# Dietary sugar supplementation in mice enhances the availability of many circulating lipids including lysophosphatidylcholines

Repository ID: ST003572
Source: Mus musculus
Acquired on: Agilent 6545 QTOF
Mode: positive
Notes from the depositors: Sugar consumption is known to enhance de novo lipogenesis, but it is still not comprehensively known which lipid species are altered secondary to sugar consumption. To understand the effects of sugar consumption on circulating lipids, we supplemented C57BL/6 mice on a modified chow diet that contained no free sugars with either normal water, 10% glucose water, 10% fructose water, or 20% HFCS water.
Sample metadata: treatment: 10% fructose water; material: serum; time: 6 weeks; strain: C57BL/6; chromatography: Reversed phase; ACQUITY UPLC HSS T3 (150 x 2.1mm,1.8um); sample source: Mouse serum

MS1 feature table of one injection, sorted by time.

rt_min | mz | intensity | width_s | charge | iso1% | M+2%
17.51 | 550.6 | 1.3e3 | 10 | - | - | -
17.52 | 742.0 | 6.5e2 | 7 | 1 | 51 | -
17.53 | 413.4 | 4.2e2 | 7 | - | - | -
17.54 | 742.5 | 6.2e2 | 7 | - | - | -
17.54 | 726.5 | 5.4e2 | 15 | - | - | -
17.54 | 1168.7 | 4.5e2 | 9 | - | - | -
17.54 | 1179.7 | 4.2e2 | 6 | - | - | -
17.54 | 383.3 | 4.1e2 | 8 | - | - | -
17.55 | 854.6 | 9.7e2 | 8 | - | - | -
17.55 | 869.7 | 8.0e2 | 8 | - | - | -
17.55 | 1169.2 | 6.4e2 | 6 | - | - | -
17.55 | 780.6 | 4.2e2 | 6 | - | - | -
17.55 | 774.9 | 4.3e2 | 6 | - | - | -
17.55 | 775.4 | 3.8e2 | 7 | - | - | -
17.57 | 1456.9 | 2.3e3 | 6 | 1 | 83 | -
17.57 | 839.6 | 4.1e2 | 8 | - | - | -
17.57 | 780.6 | 3.9e2 | 2 | - | - | -
17.58 | 1478.9 | 2.0e3 | 5 | 1 | 82 | -
17.58 | 858.6 | 1.3e3 | 9 | 1 | 66 | 25
17.58 | 594.5 | 6.7e2 | 5 | - | - | -
17.58 | 761.9 | 4.1e2 | 2 | - | - | -
17.59 | 492.4 | 8.9e2 | 6 | - | - | -
17.59 | 1167.7 | 3.9e2 | 4 | - | - | -
17.59 | 799.6 | 3.8e2 | 4 | - | - | -
17.60 | 751.6 | 6.9e2 | 2 | - | - | -
17.60 | 729.6 | 6.2e2 | 2 | - | - | -
17.62 | 751.6 | 1.5e3 | 3 | - | - | -
17.62 | 821.1 | 1.3e3 | 9 | - | - | -
17.63 | 360.4 | 8.9e2 | 8 | - | - | -
17.63 | 844.7 | 8.6e2 | 12 | 1 | 72 | -
17.63 | 830.6 | 6.1e2 | 10 | 1 | 71 | -
17.63 | 718.5 | 3.9e2 | 7 | - | - | -
17.64 | 820.6 | 1.5e3 | 8 | - | - | -
17.64 | 1214.4 | 7.8e2 | 8 | - | - | -
17.64 | 1213.4 | 5.2e2 | 7 | - | - | -
17.64 | 1618.2 | 4.5e2 | 9 | 1 | 119 | -
17.64 | 1213.9 | 8.7e2 | 7 | - | - | -
17.64 | 795.6 | 7.5e2 | 13 | 1 | 47 | -
17.64 | 710.6 | 5.7e2 | 7 | - | - | -
17.64 | 283.3 | 4.7e2 | 6 | - | - | -
17.64 | 463.4 | 4.1e2 | 8 | - | - | -
17.65 | 1536.2 | 6.6e2 | 5 | 1 | 101 | -
17.65 | 848.5 | 6.0e2 | 5 | - | - | -
17.66 | 826.6 | 9.5e2 | 11 | - | - | -
17.66 | 799.1 | 3.7e2 | 5 | - | - | -
17.66 | 805.5 | 3.5e2 | 4 | - | - | -
17.67 | 1594.2 | 2.0e3 | 6 | 1 | 120 | -
17.67 | 1244.4 | 4.3e2 | 8 | - | - | -
17.68 | 1201.9 | 2.3e3 | 6 | 1 | 39 | -
17.68 | 1201.4 | 1.6e3 | 7 | 1 | 114 | -
17.68 | 1594.7 | 5.0e2 | 5 | 1 | 85 | -
17.68 | 1214.9 | 4.4e2 | 7 | - | - | -
17.68 | 907.6 | 4.1e2 | 9 | - | - | -
17.68 | 1231.4 | 3.9e2 | 4 | - | - | -
17.69 | 797.6 | 1.6e3 | 7 | - | - | -
17.69 | 798.1 | 1.5e3 | 7 | - | - | -
17.69 | 1235.9 | 4.5e2 | 5 | - | - | -
17.69 | 1243.9 | 3.5e2 | 5 | 1 | 118 | -
17.69 | 870.6 | 3.5e2 | 10 | - | - | -
17.70 | 984.5 | 1.2e3 | 12 | 1 | 51 | -
17.70 | 919.1 | 3.8e2 | 3 | - | - | -
17.71 | 944.6 | 7.2e2 | 17 | - | - | -
17.71 | 908.6 | 4.0e2 | 9 | 1 | 84 | -
17.72 | 866.5 | 1.4e3 | 15 | - | - | -
17.72 | 818.6 | 1.3e3 | 9 | 1 | 57 | -
17.72 | 790.6 | 1.2e3 | 3 | - | - | -
17.72 | 682.5 | 5.3e2 | 4 | - | - | -
17.72 | 796.1 | 4.1e2 | 10 | - | - | -
17.73 | 1006.5 | 7.4e2 | 16 | 1 | 54 | -
17.73 | 848.6 | 5.4e2 | 6 | 1 | 67 | -
17.73 | 895.6 | 5.3e2 | 14 | - | - | -
17.74 | 869.5 | 3.9e2 | 9 | - | - | -
17.74 | 840.6 | 3.8e2 | 8 | - | - | -
17.74 | 919.6 | 3.8e2 | 8 | - | - | -
17.74 | 547.4 | 5.7e2 | 5 | - | - | -
17.74 | 569.4 | 3.7e2 | 6 | - | - | -
17.75 | 625.6 | 7.6e2 | 7 | 1 | 51 | -
17.75 | 766.5 | 3.7e2 | 14 | - | - | -
17.76 | 894.6 | 1.5e3 | 15 | - | - | -
17.76 | 538.5 | 1.2e3 | 6 | 1 | 54 | -
17.77 | 520.5 | 8.5e2 | 6 | 1 | 54 | -
17.78 | 560.5 | 2.0e3 | 5 | 1 | 35 | -
17.78 | 790.5 | 1.4e3 | 7 | 1 | 51 | -
17.78 | 399.4 | 3.5e2 | 3 | - | - | -
17.79 | 867.5 | 8.2e2 | 15 | - | - | -
17.79 | 1028.5 | 3.5e2 | 9 | - | - | -
17.80 | 1271.5 | 4.1e2 | 5 | - | - | -
17.82 | 604.4 | 3.6e2 | 7 | - | - | -
17.84 | 776.6 | 5.7e2 | 4 | 1 | 64 | -
17.84 | 752.6 | 6.9e2 | 7 | 1 | 46 | -
17.84 | 338.3 | 5.4e2 | 46 | - | - | -
17.84 | 335.2 | 3.9e2 | 3 | - | - | -
17.85 | 774.6 | 5.4e2 | 13 | - | - | -
17.85 | 388.4 | 5.2e2 | 11 | - | - | -
17.85 | 374.4 | 5.0e2 | 13 | - | - | -
17.86 | 777.6 | 4.2e2 | 4 | - | - | -
17.86 | 627.3 | 4.1e2 | 2 | - | - | -
17.87 | 673.6 | 9.5e2 | 2 | 1 | 60 | -
17.87 | 643.3 | 5.5e2 | 4 | - | - | -
17.87 | 704.5 | 4.5e2 | 12 | - | - | -
